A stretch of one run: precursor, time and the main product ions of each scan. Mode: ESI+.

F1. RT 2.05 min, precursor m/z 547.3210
[123.0891: 4, 180.9305: 6, 303.1662: 5, 325.1579: 4, 357.1751: 4, 373.2974: 5, 377.2300: 4, 417.2969: 21, 427.2057: 4, 443.2759: 5, 449.1284: 8, 459.3176: 9, 471.4109: 7, 487.2345: 18, 489.2670: 13, 503.4578: 7, 511.4192: 4, 512.2706: 12, 529.2287: 34, 530.3275: 35, 538.7808: 8, 547.3140: 100]

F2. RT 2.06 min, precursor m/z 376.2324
[95.0737: 4, 97.0681: 13, 99.0366: 37, 109.0595: 4, 111.0544: 8, 113.0910: 9, 115.0526: 6, 123.1134: 8, 141.1185: 7, 157.0553: 63, 165.1856: 4, 169.0400: 9, 299.1642: 8, 301.2315: 5, 313.1342: 6, 316.2463: 7, 317.2534: 5, 325.1659: 5, 331.1988: 7, 341.1856: 36, 358.2483: 21, 359.1316: 100]

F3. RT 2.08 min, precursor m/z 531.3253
[211.0664: 12, 311.2178: 11, 313.2411: 9, 325.1801: 12, 341.1558: 14, 343.2878: 12, 385.3248: 11, 399.2336: 16, 401.2981: 38, 431.1351: 10, 433.0899: 20, 443.3051: 27, 454.4388: 11, 455.3712: 13, 468.3630: 12, 471.5716: 23, 473.2898: 29, 487.2652: 18, 496.3811: 27, 513.3095: 100, 514.3152: 87, 522.9332: 17]

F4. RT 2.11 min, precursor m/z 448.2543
[97.0578: 13, 99.0327: 13, 109.1037: 12, 111.0858: 11, 113.0378: 10, 115.1096: 20, 123.0721: 18, 125.1019: 8, 157.1453: 16, 169.0653: 22, 187.0416: 7, 204.1685: 12, 318.1591: 32, 371.2935: 12, 381.2481: 9, 385.2769: 9, 388.3088: 6, 397.3110: 7, 412.3732: 6, 413.2867: 23, 430.4200: 21, 431.2690: 100]

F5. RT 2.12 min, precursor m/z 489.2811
[123.1062: 10, 317.2689: 9, 357.1871: 10, 359.2102: 16, 369.2254: 9, 385.2701: 7, 391.0985: 14, 401.3022: 16, 412.2654: 11, 415.2320: 15, 426.3762: 10, 429.2478: 26, 431.2979: 15, 443.4424: 8, 445.2031: 16, 453.4524: 15, 454.2455: 24, 470.5454: 7, 471.2301: 100, 472.2017: 93, 480.2159: 10, 480.8408: 85]

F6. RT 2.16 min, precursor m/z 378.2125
[97.0364: 34, 99.1066: 63, 101.0776: 56, 109.1154: 10, 111.1395: 45, 113.0095: 51, 115.0717: 58, 123.1422: 39, 125.1030: 16, 131.0506: 14, 141.1172: 37, 142.1410: 12, 155.0491: 14, 157.1564: 56, 231.1727: 12, 248.1647: 42, 318.1240: 23, 327.2136: 11, 332.2299: 12, 343.1679: 21, 360.2415: 98, 361.2046: 100]

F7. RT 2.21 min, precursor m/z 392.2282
[99.0824: 22, 111.1285: 9, 113.0603: 30, 115.0937: 13, 123.1606: 12, 127.0607: 6, 141.0788: 10, 149.0546: 11, 152.9968: 6, 157.1541: 22, 169.0646: 7, 262.2128: 11, 315.2719: 6, 329.2857: 11, 332.2583: 13, 334.2941: 8, 335.3634: 5, 341.3079: 7, 348.2700: 6, 357.1439: 36, 374.3031: 62, 375.1832: 100]

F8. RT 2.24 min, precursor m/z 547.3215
[253.1615: 8, 343.2561: 10, 359.2649: 9, 374.2797: 8, 405.3250: 11, 417.2813: 47, 419.2650: 8, 427.1530: 14, 445.3256: 8, 449.1114: 11, 459.2799: 17, 471.1851: 12, 487.2609: 19, 489.3407: 19, 501.4663: 12, 503.3427: 12, 511.2105: 14, 512.2669: 26, 528.7575: 27, 529.3923: 100, 530.3146: 90, 538.7721: 17]

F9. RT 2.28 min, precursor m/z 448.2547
[97.0698: 13, 99.0202: 13, 101.0701: 6, 109.0980: 10, 111.0561: 9, 113.0533: 11, 115.1041: 11, 123.0748: 10, 125.0956: 7, 137.1438: 7, 141.1198: 11, 157.0468: 11, 169.0413: 19, 203.9118: 8, 318.1794: 31, 371.0916: 14, 385.1383: 17, 403.2274: 12, 412.4320: 9, 413.1920: 22, 430.4045: 35, 431.2054: 100]

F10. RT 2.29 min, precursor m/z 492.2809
[111.1521: 15, 113.0265: 29, 115.0821: 13, 123.0574: 24, 139.0802: 13, 157.1020: 30, 169.1434: 10, 181.1624: 14, 362.1838: 51, 415.2968: 12, 425.3470: 12, 429.0831: 24, 432.3419: 45, 441.2633: 10, 447.4928: 10, 448.3250: 11, 456.4232: 15, 457.2122: 46, 460.4302: 10, 473.4221: 15, 474.3370: 94, 475.2432: 100]

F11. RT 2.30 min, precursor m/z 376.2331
[99.0311: 27, 101.0572: 4, 111.1257: 6, 113.1055: 8, 115.1231: 6, 123.1240: 8, 125.1438: 4, 127.0863: 4, 139.1723: 4, 157.0721: 49, 169.1462: 5, 171.0994: 4, 215.1083: 4, 246.2199: 5, 299.1426: 9, 301.2074: 4, 313.2586: 7, 316.2437: 4, 331.2847: 9, 341.1306: 35, 358.2024: 24, 359.1599: 100]

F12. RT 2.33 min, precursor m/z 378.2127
[99.0691: 78, 101.1130: 38, 111.1134: 19, 113.0777: 61, 115.1071: 62, 137.1704: 19, 141.1125: 33, 142.1597: 12, 151.1914: 9, 155.1155: 15, 157.0762: 42, 159.1661: 15, 231.2234: 14, 248.2077: 46, 315.0429: 17, 317.9369: 22, 327.1907: 13, 333.2115: 15, 342.3484: 14, 343.2328: 18, 360.2439: 100, 361.1892: 74]

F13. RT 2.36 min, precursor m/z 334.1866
[99.0827: 23, 101.0897: 27, 109.1091: 23, 111.1192: 16, 115.1382: 32, 141.1812: 16, 149.1230: 19, 157.1964: 20, 167.1807: 7, 169.0653: 22, 171.1841: 26, 181.0863: 9, 204.2233: 7, 256.9648: 6, 259.2344: 7, 267.2269: 8, 271.2505: 7, 274.1799: 9, 298.2369: 11, 299.2889: 16, 316.2648: 64, 317.1733: 100]

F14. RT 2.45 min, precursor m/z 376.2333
[97.0674: 9, 99.0198: 35, 109.1263: 5, 111.1166: 9, 113.0037: 12, 115.0688: 7, 123.1339: 7, 141.0191: 4, 155.1940: 5, 157.0526: 55, 167.1115: 4, 169.0520: 7, 171.1260: 4, 183.1500: 4, 246.2266: 6, 299.2402: 6, 313.2229: 5, 316.3252: 5, 340.2042: 5, 341.2083: 32, 358.3187: 27, 359.1455: 100]

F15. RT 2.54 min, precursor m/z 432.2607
[97.1007: 3, 99.1147: 2, 113.1222: 3, 123.1432: 2, 302.2952: 4, 372.1116: 2, 381.2009: 3, 397.2939: 6, 415.2592: 100, 415.9098: 2, 432.2608: 13]

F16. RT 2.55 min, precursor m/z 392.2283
[97.1135: 12, 99.1339: 20, 113.0719: 20, 115.1107: 16, 149.1204: 15, 157.1559: 29, 169.0560: 10, 171.1537: 11, 279.1273: 9, 305.2852: 9, 318.2351: 9, 329.3274: 12, 331.2825: 9, 332.1953: 17, 333.1375: 10, 336.8305: 13, 348.3239: 8, 356.1284: 9, 357.2172: 42, 374.2354: 73, 375.2230: 100, 383.8486: 10]

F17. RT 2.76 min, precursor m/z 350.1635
[172.1204: 1, 247.0742: 13, 292.1918: 1, 306.1489: 1, 332.1865: 1, 333.1694: 1, 350.1627: 100]

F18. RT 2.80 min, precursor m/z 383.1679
[122.9881: 37, 137.0244: 50, 164.1227: 13, 179.0602: 15, 181.1137: 18, 193.1603: 13, 195.1017: 13, 209.0502: 17, 223.0728: 12, 237.0650: 14, 251.1276: 25, 253.0567: 77, 267.1040: 14, 269.0854: 14, 281.1274: 13, 295.1123: 47, 301.0983: 39, 309.1250: 21, 323.1133: 41, 325.1316: 14, 337.2260: 14, 365.1783: 100]

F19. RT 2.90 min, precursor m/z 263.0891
[121.0704: 3, 123.0985: 5, 132.1386: 100, 146.1905: 3, 151.1282: 6, 163.1739: 3, 165.0017: 3, 175.1628: 4, 187.2113: 3, 189.2216: 6, 193.2159: 3, 199.1441: 2, 203.0874: 12, 205.1665: 6, 207.1685: 3, 217.1391: 11, 219.0828: 4, 221.2632: 7, 227.1496: 6, 235.1758: 5, 245.1459: 79, 246.1275: 8]

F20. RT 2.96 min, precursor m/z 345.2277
[97.0747: 5, 99.0955: 6, 115.0673: 42, 129.0824: 2, 155.1478: 5, 173.1752: 6, 213.1582: 26, 217.2612: 2, 229.2297: 4, 231.1633: 30, 271.1744: 3, 285.1227: 3, 287.1909: 2, 299.2147: 3, 309.2714: 4, 327.2388: 100, 328.1822: 6]

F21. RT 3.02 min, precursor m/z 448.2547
[99.1168: 13, 109.1269: 9, 111.0377: 9, 113.0463: 7, 115.0966: 14, 123.1528: 16, 125.0693: 8, 141.1724: 9, 157.0689: 13, 165.1923: 6, 169.1919: 22, 204.1442: 7, 318.1943: 38, 371.1736: 14, 381.3024: 6, 385.3228: 8, 388.2945: 6, 397.3178: 8, 403.3438: 8, 413.2770: 33, 430.3213: 24, 431.2155: 100]

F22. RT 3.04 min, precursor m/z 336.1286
[158.2066: 4, 247.0828: 100, 318.1809: 5]

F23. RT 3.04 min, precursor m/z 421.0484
[262.0813: 69, 278.0763: 6, 310.0485: 12, 421.0486: 100]

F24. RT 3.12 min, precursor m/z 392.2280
[109.0547: 9, 111.0415: 9, 113.1243: 18, 115.0182: 11, 123.0622: 9, 137.1352: 6, 139.1184: 6, 149.1055: 6, 157.0148: 17, 262.2688: 6, 280.2556: 7, 329.2192: 7, 332.2715: 10, 334.1934: 6, 337.0878: 35, 341.2012: 8, 347.2318: 6, 356.2739: 9, 357.2016: 32, 374.1722: 46, 375.1846: 100, 392.2338: 84]

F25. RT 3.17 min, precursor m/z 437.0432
[123.0682: 8, 193.1241: 13, 209.1259: 12, 223.0569: 11, 279.1652: 9, 291.3340: 10, 307.1786: 24, 321.1945: 10, 323.2604: 13, 337.2646: 12, 349.2191: 27, 363.3299: 10, 365.2481: 9, 375.3912: 18, 377.1977: 52, 379.3366: 20, 391.2970: 14, 401.3502: 16, 418.7130: 33, 419.3373: 100, 420.2400: 9, 428.4094: 11]

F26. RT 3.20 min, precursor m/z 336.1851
[158.1542: 5, 247.1000: 42, 336.1840: 100]

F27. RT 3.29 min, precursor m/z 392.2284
[95.1246: 9, 97.1259: 16, 99.1298: 27, 101.0998: 9, 111.1245: 11, 113.0686: 29, 115.1373: 14, 125.0995: 11, 137.1165: 8, 149.1197: 9, 157.1261: 31, 169.1462: 10, 171.1892: 9, 262.2443: 18, 280.2689: 8, 329.3321: 12, 332.3078: 9, 356.3184: 8, 357.3068: 38, 373.3407: 8, 374.3191: 68, 375.1873: 100]

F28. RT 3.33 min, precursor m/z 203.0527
[83.0070: 2, 97.1043: 3, 101.0829: 2, 109.1090: 3, 125.0616: 3, 133.1313: 7, 142.9249: 55, 145.1073: 29, 146.9879: 6, 157.1231: 5, 159.1983: 10, 162.1386: 18, 166.9992: 5, 175.1461: 51, 179.9223: 5, 185.1419: 100, 195.0880: 2]

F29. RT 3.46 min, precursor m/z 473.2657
[123.0668: 11, 253.2403: 7, 255.1713: 11, 267.2049: 8, 269.2100: 10, 283.0607: 8, 311.2646: 8, 341.2831: 10, 343.1418: 21, 369.2516: 8, 385.1714: 15, 399.1887: 10, 409.3404: 7, 413.2701: 19, 415.3121: 22, 427.2465: 18, 428.1791: 7, 437.2502: 19, 438.2849: 14, 454.3275: 11, 455.3030: 100, 456.2668: 54]

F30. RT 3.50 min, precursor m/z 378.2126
[85.0730: 23, 95.1188: 11, 99.0815: 52, 101.1247: 43, 111.0841: 23, 113.0546: 32, 115.0810: 58, 121.1312: 11, 123.1426: 27, 131.0693: 11, 139.0944: 20, 141.1875: 30, 142.1103: 17, 157.1242: 40, 159.1349: 13, 171.1250: 14, 248.2238: 27, 318.3163: 21, 342.2386: 13, 343.1636: 19, 360.2302: 100, 361.2403: 83]

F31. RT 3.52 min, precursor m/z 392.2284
[97.0985: 20, 99.0665: 27, 101.1003: 7, 111.0508: 12, 113.1501: 35, 115.0932: 15, 127.1404: 14, 141.1511: 9, 149.1709: 9, 157.0817: 22, 171.1700: 10, 262.2060: 14, 278.2584: 8, 280.1978: 8, 317.1528: 8, 332.3497: 9, 341.2220: 7, 347.3137: 10, 356.2653: 10, 357.1984: 38, 374.3024: 66, 375.1957: 100]

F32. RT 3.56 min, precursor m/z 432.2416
[97.0714: 3, 99.1348: 3, 101.1016: 2, 109.0611: 2, 111.0329: 3, 113.0762: 6, 115.0998: 2, 123.1439: 3, 124.9580: 3, 153.0274: 3, 157.0592: 4, 169.0642: 3, 302.1544: 3, 320.9437: 2, 355.2526: 4, 369.1285: 4, 381.2625: 5, 387.1487: 8, 397.2084: 12, 413.3850: 4, 415.2551: 100]

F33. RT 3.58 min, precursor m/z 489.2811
[243.1583: 8, 255.2250: 14, 271.0609: 9, 283.1809: 12, 325.0495: 9, 357.2288: 12, 359.2351: 16, 385.0973: 9, 391.1782: 12, 401.1349: 18, 412.4957: 9, 415.2149: 15, 416.2927: 9, 429.2652: 25, 431.2387: 16, 444.4666: 11, 445.1965: 13, 453.2591: 10, 454.2240: 23, 471.3300: 100, 472.2599: 79, 480.8225: 88]

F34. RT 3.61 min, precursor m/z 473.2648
[209.1518: 15, 210.9771: 9, 281.2854: 18, 298.2305: 10, 314.2057: 11, 339.1355: 9, 341.1655: 9, 343.3166: 28, 369.2370: 19, 375.1520: 14, 385.2902: 17, 413.1546: 17, 415.1578: 34, 417.5011: 14, 420.3378: 13, 427.2679: 23, 437.1515: 35, 438.2835: 25, 441.1059: 14, 454.1215: 19, 455.3097: 100, 456.3279: 66]

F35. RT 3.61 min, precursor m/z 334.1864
[97.0749: 23, 99.1352: 13, 101.1286: 31, 109.1234: 14, 113.0046: 13, 115.0566: 21, 123.1088: 11, 125.1043: 10, 141.1567: 9, 149.1703: 17, 157.0444: 9, 167.2023: 7, 169.1215: 19, 171.0898: 25, 215.0454: 6, 271.1323: 7, 276.2544: 9, 298.2316: 8, 299.0637: 15, 306.2379: 9, 316.2644: 41, 317.2084: 100]

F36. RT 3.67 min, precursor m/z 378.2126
[95.1148: 17, 97.0582: 55, 99.1054: 57, 101.0640: 22, 109.0843: 16, 111.1109: 14, 113.0731: 19, 115.0099: 55, 123.0282: 28, 131.1016: 9, 137.0394: 11, 141.0861: 37, 142.1172: 13, 157.0147: 51, 159.0124: 16, 231.1740: 12, 248.1399: 19, 318.2820: 9, 320.2648: 9, 343.2588: 22, 360.2420: 87, 361.1893: 100]

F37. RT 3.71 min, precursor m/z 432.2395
[99.1076: 3, 111.1299: 2, 113.1407: 3, 123.1280: 3, 125.0352: 2, 127.1489: 2, 157.1463: 4, 169.1281: 2, 171.1678: 2, 227.1677: 2, 302.1699: 4, 355.1459: 6, 369.1396: 3, 381.2206: 2, 387.1765: 8, 397.2469: 9, 414.1527: 9, 415.2091: 100]

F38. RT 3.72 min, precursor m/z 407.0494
[328.0148: 1, 329.0175: 3, 330.0112: 5, 331.0143: 1, 407.0514: 100]

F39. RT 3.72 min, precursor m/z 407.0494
[307.1323: 12, 319.3131: 15, 347.1914: 19, 389.2460: 100, 390.2277: 13]

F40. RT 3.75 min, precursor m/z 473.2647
[123.1274: 25, 182.0263: 55, 188.0165: 23, 191.0461: 33, 221.0922: 26, 237.0454: 30, 240.2989: 40, 255.1903: 46, 269.1647: 42, 284.0126: 22, 295.1790: 45, 316.3860: 22, 342.3610: 23, 355.2296: 25, 372.4465: 33, 424.1449: 22, 437.3800: 56, 440.2645: 30, 445.3815: 29, 454.3991: 23, 455.3302: 100, 456.3084: 87]

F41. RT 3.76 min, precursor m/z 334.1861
[97.0185: 43, 99.0993: 21, 101.0772: 31, 111.1046: 18, 113.0688: 41, 115.1448: 33, 123.1621: 22, 141.1877: 14, 143.1332: 8, 149.0585: 13, 157.1119: 27, 158.9951: 8, 169.1868: 33, 171.0656: 33, 187.0304: 11, 204.2606: 14, 215.1478: 11, 259.0568: 11, 288.2426: 13, 299.1617: 17, 316.1772: 55, 317.1914: 100]

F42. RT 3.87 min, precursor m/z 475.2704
[99.0974: 8, 255.1878: 8, 269.2105: 9, 345.1774: 7, 346.1466: 7, 355.2067: 7, 360.1644: 8, 375.3135: 13, 377.0953: 7, 387.2579: 13, 412.2814: 9, 413.3559: 7, 415.3144: 72, 416.3254: 100, 417.3034: 9, 419.3106: 7, 429.3090: 10, 439.2802: 12, 440.3334: 23, 457.1771: 90, 458.2769: 72, 466.4531: 12]

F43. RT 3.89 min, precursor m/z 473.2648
[100.0895: 20, 169.1807: 26, 177.1150: 44, 197.1198: 31, 240.1689: 22, 251.1762: 22, 267.1118: 33, 281.0825: 45, 289.1518: 71, 341.2409: 32, 370.2484: 24, 375.3861: 30, 396.4706: 20, 415.2644: 60, 417.3946: 29, 425.2484: 24, 427.3202: 61, 429.3637: 45, 445.3934: 34, 454.7817: 62, 455.3998: 100, 456.4354: 86]

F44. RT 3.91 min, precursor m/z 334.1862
[97.1053: 27, 99.0451: 20, 101.0483: 33, 109.0713: 10, 111.1146: 14, 113.0855: 32, 115.1308: 25, 125.0889: 8, 141.1236: 10, 155.0979: 12, 157.1260: 30, 167.1208: 24, 169.0878: 18, 171.0061: 47, 215.1877: 14, 229.1167: 8, 271.2520: 11, 276.2039: 9, 299.1918: 15, 306.3155: 9, 316.2137: 74, 317.1510: 100]

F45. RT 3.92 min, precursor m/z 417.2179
[91.0775: 4, 92.1286: 2, 118.1008: 2, 119.0841: 100, 120.0849: 69, 121.0820: 18, 127.0701: 8, 128.1061: 2, 129.0249: 3, 133.0437: 4, 134.1506: 4, 151.1689: 2, 278.0989: 4, 279.1005: 6, 281.1051: 2, 295.0947: 4, 296.1244: 14, 297.1408: 21, 398.6714: 2, 399.3129: 11, 400.2386: 6]

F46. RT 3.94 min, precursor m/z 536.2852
[113.0125: 3, 122.0493: 100, 123.1433: 4, 157.1448: 2, 281.1518: 3, 363.2002: 4, 406.2877: 3, 415.2003: 17, 474.2480: 2, 476.2846: 5, 478.1770: 3, 483.3449: 4, 500.3967: 2, 501.2802: 9, 503.1819: 6, 518.2141: 21, 519.1955: 39]

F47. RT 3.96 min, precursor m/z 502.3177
[119.0902: 3, 281.1873: 3, 295.1539: 3, 329.2299: 2, 397.2142: 4, 415.1864: 100, 425.2253: 3, 427.1567: 2, 439.2012: 2, 442.2759: 2, 457.2668: 3, 467.2233: 12, 484.1625: 11, 485.2397: 41]

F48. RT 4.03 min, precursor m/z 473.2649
[137.0971: 36, 163.1803: 32, 164.0274: 65, 185.2322: 15, 235.2388: 43, 245.1906: 28, 283.1760: 29, 291.2652: 23, 330.2683: 14, 332.7988: 16, 341.1064: 46, 345.1470: 40, 350.3558: 24, 361.1779: 50, 370.0898: 11, 377.4497: 14, 400.9598: 11, 413.2678: 21, 415.4195: 52, 454.3419: 16, 455.5010: 100, 471.3688: 29]

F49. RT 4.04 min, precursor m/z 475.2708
[163.0731: 4, 190.7962: 4, 225.1721: 3, 227.2340: 4, 285.1993: 5, 289.3065: 4, 295.2388: 4, 345.2297: 4, 359.3582: 3, 375.2381: 3, 377.1973: 4, 387.3157: 7, 397.2254: 4, 415.2507: 81, 416.2495: 100, 417.0302: 7, 419.3747: 8, 424.3481: 3, 431.1338: 7, 439.2991: 6, 457.3411: 41, 458.3354: 21]

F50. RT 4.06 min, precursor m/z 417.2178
[91.0133: 4, 119.0639: 100, 120.0454: 65, 121.0333: 17, 127.0576: 7, 128.0465: 4, 128.9734: 2, 133.0714: 5, 134.0298: 4, 278.1051: 3, 279.1101: 5, 295.0705: 5, 296.0893: 16, 297.1028: 21, 399.1765: 5, 417.2228: 9]

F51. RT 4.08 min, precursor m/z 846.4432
[193.1479: 27, 295.1070: 30, 353.2360: 31, 415.1840: 100, 432.2087: 91, 469.1808: 28, 527.8431: 27, 530.1111: 40, 627.4396: 29, 672.3927: 33, 690.4079: 31, 716.4778: 67, 725.3540: 29, 748.4698: 52, 753.4364: 30, 783.4901: 32, 786.5784: 64, 802.6986: 31, 811.5667: 30, 828.2053: 80, 828.8704: 36, 829.7581: 35]

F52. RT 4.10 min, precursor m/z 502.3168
[119.1437: 3, 281.2232: 2, 295.1617: 3, 397.2675: 4, 414.3363: 2, 415.2306: 100, 467.4606: 3, 484.3968: 3, 485.2643: 15]

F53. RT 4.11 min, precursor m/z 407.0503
[298.0403: 1, 328.0143: 1, 329.0173: 3, 330.0111: 5, 331.0146: 1, 407.0513: 100]

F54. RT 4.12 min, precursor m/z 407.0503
[389.2436: 100]

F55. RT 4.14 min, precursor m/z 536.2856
[122.0497: 100, 415.1927: 15, 476.2643: 2, 501.4471: 3, 503.2182: 3, 517.5984: 2, 518.5617: 6, 519.2504: 10, 536.2931: 13]

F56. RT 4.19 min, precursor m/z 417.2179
[91.0607: 4, 119.0863: 100, 120.0850: 69, 121.0737: 19, 127.0442: 6, 128.1185: 3, 133.0402: 6, 134.0519: 4, 278.1213: 4, 279.0725: 5, 281.1938: 3, 295.0880: 3, 296.1512: 15, 297.1187: 21, 399.2533: 3]

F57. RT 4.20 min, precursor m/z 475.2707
[113.0106: 2, 119.1558: 8, 120.0943: 3, 123.0754: 3, 295.2140: 3, 296.2817: 4, 307.9241: 2, 345.2805: 3, 359.3408: 4, 363.3350: 3, 371.2956: 2, 379.1267: 2, 383.2885: 2, 387.4453: 3, 398.1999: 7, 400.4568: 3, 415.2007: 72, 416.2648: 100, 417.1558: 5, 419.3707: 6, 457.2884: 15, 458.3468: 13]

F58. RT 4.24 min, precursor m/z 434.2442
[97.1225: 2, 99.0933: 5, 111.0479: 3, 113.0705: 5, 123.1600: 7, 125.1238: 2, 141.1439: 3, 157.1467: 6, 169.1724: 3, 171.1192: 3, 181.1074: 2, 187.1925: 2, 215.1385: 2, 304.2165: 4, 341.1810: 2, 347.3446: 2, 359.1198: 5, 383.2349: 4, 389.2695: 2, 399.0774: 13, 416.2427: 15, 417.2108: 100]

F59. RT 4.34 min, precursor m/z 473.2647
[122.9865: 46, 125.0780: 22, 175.1678: 17, 185.1107: 19, 258.1771: 15, 293.3486: 15, 341.1574: 35, 343.3991: 26, 355.2667: 16, 359.4141: 30, 381.4473: 17, 385.1014: 35, 410.3058: 39, 411.4742: 25, 413.3236: 28, 415.1052: 44, 418.4597: 16, 427.3750: 56, 429.9604: 57, 438.3359: 28, 455.2191: 95, 456.3108: 100]

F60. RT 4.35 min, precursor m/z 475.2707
[169.1144: 9, 249.1924: 8, 285.0937: 14, 307.3832: 9, 311.2369: 8, 345.2905: 12, 373.1699: 11, 375.1779: 8, 387.4314: 19, 411.2779: 10, 413.3525: 8, 415.1495: 61, 416.2296: 78, 417.2702: 17, 419.2587: 23, 429.4003: 10, 439.1813: 18, 440.3257: 25, 447.3495: 15, 456.6519: 22, 457.3744: 100, 458.3108: 72]

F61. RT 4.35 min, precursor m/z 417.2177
[119.0856: 100, 120.0889: 60, 121.0922: 15]

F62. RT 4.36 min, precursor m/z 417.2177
[91.0763: 3, 97.0489: 2, 119.0080: 100, 120.0601: 71, 121.1412: 19, 127.0608: 7, 127.9758: 4, 129.0665: 2, 133.0625: 5, 134.0717: 3, 249.1014: 2, 278.1466: 4, 279.1762: 5, 281.0724: 3, 295.1246: 6, 296.0761: 16, 297.1485: 26, 329.1651: 4, 357.2445: 3, 382.2369: 2, 399.1997: 21, 400.2597: 16]

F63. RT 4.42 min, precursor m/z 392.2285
[97.0663: 22, 99.0345: 24, 111.1228: 12, 113.0935: 24, 115.1103: 14, 123.1260: 11, 127.0883: 10, 141.1218: 8, 157.1304: 31, 171.0462: 11, 262.1918: 11, 279.1497: 7, 280.2474: 8, 317.0845: 9, 329.1163: 13, 332.2572: 10, 341.2240: 12, 356.2774: 12, 357.1519: 33, 373.3875: 10, 374.2499: 70, 375.1577: 100]

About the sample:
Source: Homo sapiens
MS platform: LTQ Velos ETD
Method: LC-MS/MS lipidomics positive mode
Material: blood plasma
Clinical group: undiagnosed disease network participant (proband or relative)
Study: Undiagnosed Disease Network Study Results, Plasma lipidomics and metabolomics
